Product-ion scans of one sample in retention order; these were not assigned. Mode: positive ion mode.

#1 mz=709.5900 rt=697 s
423.157 (10)  581.290 (11)  638.326 (6)  647.210 (10)  655.009 (8)
664.070 (9)  665.172 (23)  666.185 (9)  673.164 (11)  674.067 (16)
674.695 (5)  680.905 (7)  691.122 (100)  692.225 (34)

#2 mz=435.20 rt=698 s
371.064 (6)  372.171 (4)  373.071 (9)  375.194 (5)  389.217 (17)
390.172 (5)  391.218 (20)  392.088 (5)  399.056 (15)  400.082 (4)
406.948 (5)  416.272 (23)  417.139 (100)  418.126 (18)

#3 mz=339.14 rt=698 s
261.118 (4)  275.136 (4)  277.137 (3)  279.104 (4)  290.942 (3)
293.071 (14)  294.031 (5)  295.102 (4)  302.997 (17)  307.054 (3)
311.005 (6)  320.201 (7)  321.032 (100)  321.896 (7)

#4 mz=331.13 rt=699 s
162.054 (4)  164.145 (2)  243.165 (3)  257.102 (6)  271.041 (7)
275.066 (10)  285.084 (19)  287.116 (2)  289.078 (2)  295.150 (4)
303.143 (20)  313.128 (100)  314.123 (3)

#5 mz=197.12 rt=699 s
106.928 (2)  109.030 (5)  123.029 (4)  133.168 (3)  135.047 (8)
136.974 (7)  138.075 (4)  141.060 (5)  150.981 (12)  154.931 (16)
160.987 (5)  168.960 (8)  179.074 (100)  180.030 (5)

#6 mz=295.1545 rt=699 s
230.969 (4)  233.220 (2)  235.119 (5)  236.002 (3)  249.030 (11)
250.023 (6)  251.070 (5)  252.986 (3)  259.017 (13)  263.142 (4)
267.069 (6)  276.148 (9)  276.986 (100)  278.021 (9)

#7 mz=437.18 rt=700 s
372.963 (6)  374.227 (4)  375.077 (8)  376.266 (4)  377.207 (10)
391.090 (17)  392.219 (6)  393.231 (7)  401.098 (17)  405.138 (6)
409.312 (5)  418.183 (32)  419.090 (100)  420.156 (17)

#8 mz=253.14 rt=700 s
175.025 (2)  189.121 (3)  193.101 (8)  197.103 (5)  204.949 (2)
207.100 (13)  209.073 (3)  211.083 (4)  217.007 (13)  224.980 (5)
234.197 (9)  235.049 (100)  236.074 (4)  244.142 (3)

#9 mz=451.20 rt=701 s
387.327 (6)  389.249 (8)  391.154 (7)  405.168 (10)  406.182 (8)
407.067 (7)  415.116 (20)  416.044 (9)  423.218 (5)  432.242 (31)
433.024 (100)  434.158 (15)  441.524 (9)  442.933 (5)

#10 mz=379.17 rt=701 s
164.938 (3)  299.159 (4)  314.968 (6)  317.216 (7)  319.189 (8)
333.067 (13)  334.134 (9)  335.089 (7)  343.087 (16)  347.100 (3)
352.204 (4)  360.375 (29)  361.067 (100)  362.101 (13)

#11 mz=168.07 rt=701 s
95.879 (3)  97.913 (7)  107.954 (4)  110.065 (3)  122.023 (4)
123.950 (7)  125.058 (4)  125.902 (100)  127.018 (2)  135.925 (8)
138.003 (16)  139.884 (34)  149.932 (82)  150.872 (7)

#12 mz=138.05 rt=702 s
81.889 (6)  83.026 (2)  95.933 (100)  110.107 (31)  120.093 (46)
123.102 (5)

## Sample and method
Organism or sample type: Ircinia campana
Instrument: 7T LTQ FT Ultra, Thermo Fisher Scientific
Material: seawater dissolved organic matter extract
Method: reverse phase LC, positive ESI, FT-ICR
Treatment: inhalant reef water
Setting: near-shore hard bottom reef
Study: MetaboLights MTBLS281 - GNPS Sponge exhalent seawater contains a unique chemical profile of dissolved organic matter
